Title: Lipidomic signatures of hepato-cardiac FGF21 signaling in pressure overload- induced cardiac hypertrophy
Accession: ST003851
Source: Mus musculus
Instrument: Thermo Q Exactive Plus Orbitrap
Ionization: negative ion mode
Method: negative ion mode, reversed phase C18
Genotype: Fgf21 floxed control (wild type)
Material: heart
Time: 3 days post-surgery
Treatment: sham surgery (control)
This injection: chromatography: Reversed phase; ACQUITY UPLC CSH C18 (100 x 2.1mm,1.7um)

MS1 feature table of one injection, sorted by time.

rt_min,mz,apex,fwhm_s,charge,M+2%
8.84,547.0583,7.8e4,52,-,-
8.84,467.0340,7.1e4,37,-,-
8.84,563.0339,6.9e4,12,-,-
8.85,226.9943,1.2e5,47,-,-
8.85,461.0437,8.6e4,29,-,-
8.85,220.8868,8.4e4,8,-,-
8.85,320.9984,6.8e4,20,-,-
8.85,744.5415,6.7e4,5,-,-
8.86,812.5822,1.1e5,13,1,-
8.86,222.9994,1.1e5,35,-,-
8.86,182.9864,8.6e4,28,-,-
8.86,559.0216,6.5e4,14,-,-
8.87,187.9772,1.4e5,25,-,-
8.87,323.0139,1.3e5,42,-,-
8.87,417.0175,9.1e4,15,-,-
8.87,369.0362,8.9e4,34,-,-
8.87,161.8928,7.9e4,37,-,-
8.87,527.0151,7.9e4,36,-,-
8.87,381.0199,7.3e4,3,-,-
8.88,497.0247,1.0e5,35,-,-
8.88,297.0170,7.2e4,20,-,-
8.88,264.9910,6.8e4,28,-,-
8.88,399.0270,6.5e4,26,-,-
8.89,200.1184,1.1e5,34,-,-
8.89,605.0438,7.1e4,32,-,-
8.89,194.9234,7.0e4,29,-,-
8.89,440.9991,6.7e4,4,-,-
8.89,631.0412,6.5e4,10,-,-
8.90,340.8601,1.0e5,22,-,-
8.90,192.9884,9.3e4,33,-,-
8.90,315.0078,7.3e4,40,-,-
8.90,397.0115,6.8e4,12,-,-
8.91,365.0248,9.9e4,43,-,-
8.91,194.9878,8.3e4,18,-,-
8.91,427.0213,7.7e4,17,-,-
8.91,413.0258,7.3e4,20,-,-
8.91,581.0246,6.5e4,16,-,-
8.92,238.9945,8.1e4,43,-,-
8.92,164.8943,7.7e4,33,-,-
8.92,575.0344,6.7e4,6,-,-
8.93,419.0329,1.1e5,68,-,-
8.93,176.9970,1.0e5,30,-,-
8.93,395.0152,9.3e4,20,-,-
8.93,332.9985,8.2e4,28,-,-
8.93,331.0028,8.1e4,32,-,-
8.93,284.9972,7.3e4,36,-,-
8.95,923.4752,1.7e5,11,-,-
8.95,204.9396,1.5e5,46,-,-
8.95,234.9996,1.0e5,42,-,-
8.95,303.0075,7.8e4,23,-,-
8.95,693.0381,6.4e4,9,-,-
8.96,850.5615,3.0e5,26,-,-
8.96,192.9279,1.6e5,31,-,-
8.96,872.5647,1.6e5,15,1,-
8.96,156.8936,1.2e5,35,-,-
8.96,547.0217,9.9e4,39,-,-
8.96,821.5668,7.9e4,16,-,-
8.96,955.5091,7.6e4,16,-,-
8.96,255.0261,7.2e4,33,-,-
8.97,808.5885,2.2e5,16,-,-
8.97,339.0087,1.0e5,33,-,-
8.97,212.9973,9.7e4,12,-,-
8.97,435.0081,7.5e4,12,-,-
8.97,595.0398,7.0e4,27,-,-
8.98,257.0052,9.9e4,38,-,-
8.98,230.9882,9.4e4,19,-,-
8.98,361.0108,7.6e4,7,-,-
8.98,601.0307,7.1e4,41,-,-
8.98,867.5962,6.8e4,13,-,-
8.98,236.9953,6.7e4,28,-,-
8.98,271.0013,6.6e4,37,-,-
8.99,918.5548,2.3e5,18,-,-
8.99,465.0181,1.1e5,35,-,-
8.99,874.4715,1.0e5,3,-,-
8.99,777.5551,9.5e4,12,-,-
8.99,750.5666,7.9e4,8,1,-
8.99,746.5622,6.4e4,12,-,-
9.00,851.5648,1.8e5,23,-,-
9.00,846.4446,1.3e5,7,-,-
9.00,183.0064,8.0e4,43,-,-
9.00,795.5524,7.2e4,23,-,-
9.01,847.4424,2.6e5,10,1,-
9.01,798.4403,2.1e5,10,1,-
9.01,866.5931,1.2e5,12,-,-
9.01,551.0336,9.4e4,39,-,-
9.01,185.0021,9.1e4,35,-,-
9.01,267.0064,8.8e4,38,-,-
9.01,391.0025,8.7e4,46,-,-
9.01,629.0617,8.1e4,38,-,-
9.01,523.0402,6.6e4,20,-,-
9.03,1459.0952,1.7e5,8,1,-
9.03,842.5927,9.9e4,12,-,-
9.03,447.0278,9.9e4,37,-,-
9.03,212.9968,9.8e4,4,-,-
9.03,245.0041,9.3e4,16,-,-
9.03,451.0028,7.3e4,39,-,-
9.04,838.5611,2.7e5,21,1,-
9.04,834.5668,2.6e5,13,1,-
9.04,246.9999,1.4e5,31,-,-
9.04,475.0220,7.4e4,38,-,-
9.04,513.0364,7.3e4,10,-,-
9.04,348.9935,7.2e4,27,-,-
9.04,195.0065,7.0e4,24,-,-
9.04,816.5557,6.6e4,5,-,-
9.05,744.5432,1.3e5,6,-,-
9.05,455.0145,9.6e4,71,-,-
9.05,615.0462,7.9e4,18,-,-
9.05,380.9999,7.3e4,7,-,-
9.05,581.0437,7.1e4,6,-,-
9.05,220.9837,7.1e4,18,-,-
9.05,471.0090,7.0e4,24,-,-
9.05,493.0498,6.9e4,38,-,-
9.05,431.0329,6.9e4,31,-,-
9.05,906.6232,6.6e4,6,-,-
9.05,607.0226,6.4e4,15,-,-
9.06,1458.0910,1.3e5,10,-,-
9.06,531.0270,7.7e4,16,-,-
9.06,565.0124,7.5e4,39,-,-
9.06,631.0413,6.8e4,17,-,-
9.08,952.5080,2.3e5,16,-,-
9.08,173.9250,1.9e5,26,-,-
9.08,273.0169,1.5e5,25,-,-
9.08,387.0268,1.4e5,27,-,-
9.08,186.9978,1.3e5,35,-,-
9.08,283.0013,1.2e5,41,-,-
9.08,371.0154,1.0e5,47,-,-
9.08,212.9972,9.7e4,6,-,-
9.08,204.9885,9.3e4,12,-,-
9.08,276.9918,9.1e4,34,-,-
9.08,429.0371,9.1e4,16,-,-
9.08,537.0182,8.9e4,42,-,-
9.08,353.0048,8.6e4,20,-,-
9.08,319.0026,8.5e4,34,-,-
9.08,401.0426,7.5e4,13,-,-
9.08,277.0107,7.1e4,8,-,-
9.08,826.5617,7.1e4,31,-,-
9.08,381.0196,6.7e4,10,-,-
9.08,675.0469,6.6e4,36,-,-
9.09,919.5577,1.5e5,16,-,-
9.09,863.5660,1.1e5,27,-,-
9.09,824.5822,9.5e4,12,1,-
9.09,741.5821,8.6e4,12,-,-
9.09,262.9951,8.3e4,39,-,-
9.09,154.9913,7.7e4,28,-,-
9.09,205.0086,7.3e4,39,-,-
9.10,827.6290,1.8e5,10,-,-
9.10,308.9983,9.8e4,23,-,-
9.10,321.0181,8.6e4,33,-,-
9.10,487.0207,8.6e4,48,-,-
9.10,301.0119,8.3e4,37,-,-
9.10,207.0043,8.2e4,37,-,-
9.11,599.5013,2.5e5,8,1,-
9.11,241.0102,1.7e5,37,-,-
9.11,209.0036,1.4e5,27,-,-
9.11,401.0061,9.8e4,42,-,-
9.11,536.5055,6.9e4,5,-,-
9.12,650.4984,2.7e5,8,1,-
9.12,909.4591,2.1e5,7,1,-
9.12,305.0232,1.2e5,32,-,-
9.12,908.4605,8.7e4,8,-,-
9.12,679.0591,6.7e4,30,-,-
9.13,828.6328,1.0e5,11,-,-
9.13,572.4820,9.9e4,8,-,-
9.13,421.0123,7.6e4,41,-,-
9.13,363.0094,7.2e4,15,-,-
9.13,358.9960,7.0e4,33,-,-
9.14,808.5508,1.6e5,18,-,-
9.14,202.9928,1.2e5,9,-,-
9.14,1087.7396,1.1e5,7,1,-
9.14,300.9920,9.5e4,38,-,-
9.14,473.2830,8.3e4,39,-,-
9.14,453.0183,7.9e4,25,-,-
9.14,433.0485,7.1e4,38,-,-
9.14,541.0308,7.1e4,5,-,-
9.14,281.0056,7.0e4,25,-,-
9.14,190.9928,6.7e4,41,-,-
9.15,583.0399,8.2e4,41,-,-
9.15,603.0476,7.4e4,17,-,-
9.15,627.0290,6.9e4,34,-,-
9.15,503.0157,6.8e4,30,-,-
9.17,839.6004,1.0e5,18,-,-
9.17,862.5605,1.0e5,23,-,-
9.17,437.0235,9.9e4,36,-,-
9.17,180.9883,9.5e4,43,-,-
9.17,212.9101,7.1e4,16,-,-
9.17,517.0313,6.8e4,37,-,-
9.17,499.0211,6.7e4,35,-,-
9.18,623.0344,6.4e4,19,-,-
9.19,1002.5231,1.4e5,10,-,-
9.19,559.0409,9.7e4,7,-,-
9.19,479.0340,8.6e4,42,-,-
9.19,864.6133,8.4e4,11,-,-
9.19,577.0318,8.0e4,35,-,-
9.19,230.9882,7.2e4,10,-,-
9.19,297.1628,7.1e4,38,-,-
9.19,693.0383,6.5e4,8,-,-
9.20,1003.5221,2.0e5,11,-,-
9.20,838.5967,1.7e5,17,-,-
9.20,367.0040,9.5e4,10,-,-
9.20,245.0040,7.6e4,12,-,-
